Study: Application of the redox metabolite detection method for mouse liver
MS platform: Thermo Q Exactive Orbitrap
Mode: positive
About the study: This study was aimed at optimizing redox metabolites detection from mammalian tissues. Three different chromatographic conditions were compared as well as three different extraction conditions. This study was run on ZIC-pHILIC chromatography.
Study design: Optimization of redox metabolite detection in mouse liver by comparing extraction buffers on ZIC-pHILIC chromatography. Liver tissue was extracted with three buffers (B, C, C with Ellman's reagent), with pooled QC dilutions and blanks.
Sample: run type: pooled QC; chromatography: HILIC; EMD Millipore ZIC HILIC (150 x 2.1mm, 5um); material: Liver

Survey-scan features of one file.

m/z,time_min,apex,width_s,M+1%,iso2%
577.413,3.24,5.7e4,33,-,-
346.310,3.24,5.3e4,18,-,-
364.136,3.24,5.3e4,37,-,-
215.139,3.24,5.0e4,13,-,-
616.477,3.24,4.1e4,18,-,-
253.179,3.24,3.5e4,58,-,-
123.063,3.27,1.6e5,15,-,-
178.123,3.27,1.4e5,79,-,-
136.039,3.27,1.4e5,12,-,-
146.081,3.27,1.3e5,14,-,-
203.139,3.27,1.1e5,19,-,-
123.065,3.27,9.7e4,12,-,-
244.154,3.27,9.0e4,19,-,-
123.072,3.27,8.7e4,10,-,-
78.034,3.27,5.8e4,12,-,-
428.189,3.27,5.2e4,16,-,-
432.237,3.27,5.1e4,48,-,-
448.349,3.27,3.5e4,13,-,-
220.088,3.27,3.4e4,9,-,-
284.196,3.29,2.4e5,58,-,-
438.092,3.29,2.4e5,18,28,39
904.830,3.29,1.9e5,70,57,-
448.290,3.29,1.7e5,81,-,-
170.092,3.29,1.7e5,13,-,-
476.394,3.29,1.4e5,49,-,-
449.366,3.29,1.3e5,67,-,-
492.405,3.29,1.3e5,73,43,-
268.175,3.29,9.1e4,12,-,-
120.066,3.29,8.7e4,18,-,-
302.196,3.29,8.6e4,19,-,-
546.464,3.29,6.6e4,60,-,-
864.799,3.29,6.4e4,55,-,-
192.087,3.29,6.1e4,12,-,-
262.165,3.29,5.9e4,13,-,-
171.186,3.29,5.6e4,50,-,-
520.436,3.29,5.4e4,58,-,-
837.771,3.29,5.2e4,60,-,-
177.066,3.29,5.0e4,10,-,-
825.772,3.29,4.2e4,18,-,-
117.138,3.29,4.1e4,10,-,-
792.706,3.29,4.0e4,31,-,-
682.596,3.29,3.9e4,28,-,-
275.258,3.29,3.8e4,22,-,-
360.977,3.29,3.6e4,12,-,-
767.537,3.29,3.5e4,14,-,-
876.800,3.32,2.0e5,182,-,-
226.143,3.32,1.6e5,21,-,-
848.768,3.32,1.1e5,84,-,-
161.092,3.32,1.0e5,15,-,-
290.159,3.32,8.3e4,14,-,-
808.737,3.32,7.3e4,73,56,-
90.091,3.32,3.7e4,25,-,-
159.149,3.32,3.7e4,12,-,-
186.149,3.32,3.2e4,44,-,-
422.383,3.32,3.1e4,21,-,-
74.099,3.34,6.8e4,31,-,-
169.133,3.34,3.2e4,13,-,-
472.915,3.37,2.2e5,14,-,-
251.090,3.37,1.6e5,18,-,-
188.092,3.37,8.3e4,15,-,-
449.293,3.37,4.6e4,15,-,-
488.889,3.39,6.0e4,12,-,-
123.041,3.39,4.5e4,19,-,-
414.095,3.39,4.1e4,22,-,-
929.833,3.39,3.8e4,16,-,-
849.771,3.42,6.4e4,67,-,-
796.737,3.42,5.9e4,70,67,-
233.092,3.42,4.9e4,14,-,-
250.082,3.42,4.9e4,8,-,-
128.071,3.42,4.8e4,79,-,-
716.521,3.42,4.2e4,38,-,-
477.398,3.42,4.0e4,24,-,-
814.626,3.42,3.9e4,40,-,-
102.055,3.42,3.4e4,25,-,-
654.566,3.42,3.2e4,31,-,-
427.116,3.44,1.6e5,21,-,-
440.943,3.44,1.5e5,15,-,-
144.065,3.44,1.4e5,33,-,-
269.095,3.44,1.2e5,19,-,-
451.264,3.44,9.1e4,10,-,-
526.431,3.44,7.7e4,266,-,-
628.550,3.44,7.4e4,76,-,-
823.756,3.44,6.3e4,72,-,-
456.917,3.44,6.2e4,12,-,-
141.066,3.44,5.9e4,22,-,-
838.782,3.44,5.6e4,54,-,-
326.207,3.44,4.4e4,24,-,-
154.086,3.44,4.2e4,11,-,-
252.078,3.44,4.0e4,10,-,-
289.273,3.44,4.0e4,16,-,-
84.396,3.44,3.8e4,10,-,-
933.864,3.44,3.3e4,10,-,-
225.196,3.44,3.0e4,12,-,-
902.816,3.47,2.1e5,167,73,-
868.887,3.47,9.4e4,7,-,-
878.877,3.47,5.2e4,9,-,-
410.940,3.47,4.7e4,18,-,-
139.112,3.47,3.2e4,13,-,-
780.705,3.47,2.9e4,26,-,-
656.581,3.49,8.4e4,76,-,-
782.721,3.49,3.4e4,18,-,-
253.118,3.52,6.4e4,40,-,-
852.888,3.54,9.8e4,10,-,-
300.091,3.54,9.7e4,12,-,-
233.150,3.54,7.9e4,41,-,-
290.196,3.54,5.4e4,25,-,-
199.046,3.54,5.3e4,15,-,-
239.175,3.57,2.0e5,21,20,-
846.905,3.57,1.5e5,9,32,30
382.207,3.57,5.3e4,9,-,-
147.076,3.57,5.2e4,21,-,-
272.060,3.57,5.1e4,12,-,-
140.082,3.57,4.4e4,9,-,-
279.134,3.57,3.8e4,21,-,-
84.396,3.57,3.5e4,12,-,-
177.091,3.57,2.9e4,9,-,-
188.067,3.59,2.5e5,13,-,-
156.040,3.59,1.6e5,13,-,-
630.048,3.59,5.1e4,16,-,-
740.674,3.59,3.1e4,16,-,-
229.154,3.62,1.1e5,61,-,-
496.938,3.62,5.5e4,22,-,-
234.134,3.62,4.0e4,32,-,-
772.583,3.62,3.5e4,15,-,-
232.170,3.62,2.9e4,10,-,-
319.138,3.64,9.5e4,24,-,-
232.076,3.64,3.7e4,13,-,-
364.196,3.64,3.7e4,15,-,-
357.282,3.64,3.6e4,18,-,-
167.081,3.66,1.6e5,19,-,-
125.096,3.66,1.2e5,19,-,-
327.252,3.66,7.6e4,140,-,-
830.904,3.66,6.7e4,43,-,-
86.060,3.66,5.1e4,148,-,-
188.055,3.66,4.7e4,13,-,-
370.431,3.66,3.9e4,13,-,-
159.149,3.66,3.4e4,12,-,-
459.975,3.66,2.9e4,34,-,-
224.059,3.66,2.8e4,9,-,-
336.105,3.66,2.5e4,22,-,-
421.959,3.69,8.0e4,37,-,-
414.141,3.69,6.8e4,29,-,-
149.071,3.69,6.4e4,18,-,-
231.134,3.69,5.9e4,25,-,-
306.111,3.69,5.3e4,21,-,-
155.081,3.69,3.5e4,18,-,-
177.055,3.69,3.5e4,40,-,-
139.112,3.69,3.4e4,12,-,-
490.401,3.69,3.3e4,40,-,-
233.174,3.69,3.3e4,80,-,-
109.101,3.69,2.8e4,15,-,-
758.221,3.69,2.8e4,15,-,-
143.107,3.71,4.1e4,68,-,-
291.253,3.71,3.6e4,15,-,-
410.186,3.71,3.3e4,21,-,-
142.086,3.74,1.3e5,18,-,-
127.087,3.74,5.7e4,21,-,-
818.930,3.74,5.4e4,38,-,-
169.061,3.74,4.6e4,25,-,-
221.095,3.74,3.6e4,21,-,-
425.287,3.76,4.1e4,35,-,-
333.299,3.76,3.7e4,29,-,-
463.146,3.76,3.6e4,23,-,-
158.117,3.79,3.0e4,10,-,-
240.102,3.81,1.1e5,21,-,-
289.273,3.81,4.1e4,7,-,-
768.704,3.81,3.0e4,9,-,-
730.166,3.84,8.4e4,41,-,-
869.943,3.84,4.8e4,25,-,-
332.206,3.84,3.5e4,15,-,-
475.318,3.84,3.4e4,19,-,-
84.509,3.84,3.4e4,19,-,-
812.977,3.84,3.1e4,15,-,-
496.420,3.84,3.1e4,26,-,-
186.185,3.84,2.9e4,47,-,-
280.162,3.84,2.7e4,10,-,-
297.144,3.86,1.0e5,31,-,-
85.028,3.86,6.3e4,19,-,-
208.191,3.86,3.4e4,37,-,-
788.671,3.86,3.3e4,23,-,-
256.175,3.86,2.6e4,12,-,-
257.076,3.88,1.1e5,21,-,-
269.160,3.88,5.1e4,41,-,-
173.081,3.88,3.6e4,21,-,-
72.081,3.88,3.2e4,40,-,-
169.086,3.88,2.5e4,13,-,-
378.968,3.91,1.8e5,22,-,-
232.145,3.91,1.3e5,19,-,-
413.983,3.91,1.2e5,22,-,-
811.975,3.91,1.1e5,21,-,-
413.969,3.91,4.7e4,19,-,-
370.431,3.91,4.1e4,84,-,-
169.122,3.91,3.1e4,34,-,-
305.171,3.91,3.0e4,19,-,-
225.196,3.91,3.0e4,12,-,-
139.075,3.91,2.4e4,9,-,-
491.983,3.93,1.8e5,31,30,-
413.977,3.93,1.5e5,21,-,-
473.320,3.93,5.6e4,31,-,-
444.032,3.93,5.4e4,22,-,-
